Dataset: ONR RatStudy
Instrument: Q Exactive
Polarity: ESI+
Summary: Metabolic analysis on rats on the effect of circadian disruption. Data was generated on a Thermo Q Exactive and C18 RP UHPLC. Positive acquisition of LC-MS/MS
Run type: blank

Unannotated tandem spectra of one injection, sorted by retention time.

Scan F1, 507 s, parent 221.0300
111.968	50
119.049	30
129.979	9
138.959	14
139.963	42
153.981	11
154.029	10
156.970	36
157.974	49
163.039	18
163.076	9
178.123	29
198.019	100
198.978	11

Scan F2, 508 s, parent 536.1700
87.044	4
89.060	5
91.057	14
149.045	17
167.056	31
225.044	4
281.050	14
283.029	10
299.061	100
300.063	30
344.977	14
359.030	6
415.038	21
503.108	4

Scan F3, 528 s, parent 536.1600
89.060	13
91.058	16
133.086	6
149.045	16
167.055	27
225.043	4
239.096	10
281.050	11
299.061	100
300.062	24
344.977	12
359.029	6
415.036	5
503.109	4

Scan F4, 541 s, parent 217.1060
80.948	17
111.044	24
129.070	9
133.927	16
134.954	11
150.975	14
151.938	38
152.964	14
153.937	12
155.070	41
173.081	37
193.003	78
195.001	65
217.105	100

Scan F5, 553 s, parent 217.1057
80.948	52
90.977	15
111.044	19
129.070	6
133.927	11
148.977	8
150.975	7
151.939	20
153.938	13
155.070	33
173.081	29
193.003	42
195.001	37
217.105	100

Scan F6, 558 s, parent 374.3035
80.948	5
90.977	20
111.044	6
121.966	2
123.964	15
129.054	2
146.980	9
147.066	4
162.997	2
164.967	3
207.026	2
255.233	1
291.866	2
374.303	100

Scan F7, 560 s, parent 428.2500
103.956	12
121.966	100
144.982	57
162.969	24
162.982	4
176.997	4
180.992	5
191.012	4
205.029	12
219.044	9
233.060	7
247.075	5
261.090	4
287.179	11

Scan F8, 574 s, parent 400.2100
89.060	6
103.956	16
121.966	100
133.086	4
144.982	59
162.969	30
162.982	5
175.977	4
176.997	4
205.029	11
219.044	10
233.060	9
247.076	6
259.148	11

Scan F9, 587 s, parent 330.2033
83.060	7
90.977	5
98.984	8
103.039	5
107.967	5
121.966	4
124.087	57
148.087	12
165.114	56
166.098	19
166.116	5
184.888	5
207.124	100
208.128	11

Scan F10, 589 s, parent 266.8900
90.977	100
121.966	18
123.964	12
158.964	16
162.993	38
172.977	16
204.019	14
218.036	10
219.855	9
221.853	15
227.038	9
227.926	24
244.869	10
244.961	8

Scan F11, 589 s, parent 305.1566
90.977	33
91.054	23
121.966	14
123.964	15
182.118	49
193.004	15
206.035	11
212.237	11
230.908	74
232.906	28
280.934	100
281.934	43
282.932	46
305.156	62

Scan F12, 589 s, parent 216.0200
80.948	13
90.977	3
148.977	10
150.975	4
160.977	5
162.993	10
164.991	8
193.003	100
194.007	6
216.020	13

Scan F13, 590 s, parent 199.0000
130.966	5
148.977	100
149.981	3
171.993	4
177.008	19
199.004	52

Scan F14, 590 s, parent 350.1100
227.036	7
228.019	4
229.015	6
268.062	100
268.952	4
269.065	13
309.088	35
310.092	5

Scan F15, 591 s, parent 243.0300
85.101	13
90.977	16
107.967	44
148.977	42
162.993	7
174.993	5
184.889	11
193.003	100
194.006	6
199.004	12
219.018	6
220.015	7
221.035	10
243.030	97

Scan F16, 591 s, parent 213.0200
129.048	11
131.930	8
145.043	20
148.977	46
149.941	16
162.993	100
163.988	6
171.993	5
172.988	5
189.009	6
191.024	27
195.132	10
197.110	6
213.020	70

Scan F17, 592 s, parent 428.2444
80.948	11
90.977	11
103.956	10
107.967	5
121.966	100
144.982	53
162.969	25
176.997	4
180.992	4
205.028	11
219.044	11
233.060	7
247.075	5
287.179	13

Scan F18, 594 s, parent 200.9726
114.956	24
117.960	64
128.951	31
131.974	27
132.959	16
135.970	23
137.964	19
150.976	37
155.975	100
156.985	21
174.993	15
177.956	83
178.959	28
200.973	43

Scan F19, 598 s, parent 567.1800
89.060	9
335.168	9
337.182	10
355.194	8
357.208	20
358.212	7
375.218	3
447.149	18
485.126	25
486.131	6
503.139	100
504.142	28
521.148	16
526.155	6

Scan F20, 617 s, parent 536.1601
91.057	13
149.045	15
167.056	32
225.044	4
239.095	12
281.050	12
292.834	9
299.061	100
300.062	21
320.830	12
338.841	12
344.975	17
359.028	8
415.037	13

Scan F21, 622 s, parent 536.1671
91.057	14
149.045	14
167.055	29
239.094	9
281.050	13
299.061	100
300.062	19
320.832	3
338.842	4
344.976	14
345.976	5
359.028	5
415.037	10
503.110	3

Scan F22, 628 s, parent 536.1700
91.057	12
149.045	14
167.056	38
239.095	14
281.049	11
292.836	3
299.061	100
300.061	21
320.831	4
338.840	3
344.977	18
359.028	6
415.034	12
483.835	3

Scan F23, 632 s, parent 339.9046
248.883	9
274.865	22
275.891	6
276.866	23
287.889	8
292.874	21
293.874	7
294.874	25
297.873	38
298.877	8
298.908	7
315.886	100
316.886	11
317.883	10

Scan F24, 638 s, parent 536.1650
91.057	17
149.045	20
167.056	34
221.085	6
225.042	6
239.094	12
281.051	13
299.061	100
300.061	27
344.976	14
359.027	12
415.034	16
416.034	4
503.105	5

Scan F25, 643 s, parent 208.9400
84.960	100
102.970	16
120.981	6
125.986	24
143.997	44
149.060	6
162.007	5
174.985	4
184.969	20
185.928	4
186.965	5
191.107	3
192.101	4
203.939	10

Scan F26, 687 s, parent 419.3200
85.101	68
109.003	5
149.023	100
187.944	5
192.910	7
194.192	5
220.905	10
232.928	10
248.901	28
250.939	8
266.911	24

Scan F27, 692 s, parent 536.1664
91.057	11
149.045	10
167.056	46
197.176	5
225.043	10
239.095	19
281.051	10
299.061	100
300.062	28
320.829	6
344.976	9
359.029	18
360.323	5
415.035	10

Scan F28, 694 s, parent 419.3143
84.960	8
85.101	66
149.023	100
150.027	7
192.911	13
232.929	12
248.901	40
250.938	9
266.911	28

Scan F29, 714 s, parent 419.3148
84.960	8
85.101	54
149.024	100
162.199	5
174.900	6
189.089	5
192.911	8
202.841	4
218.924	5
220.905	6
232.928	19
248.900	31
250.939	6
266.910	19
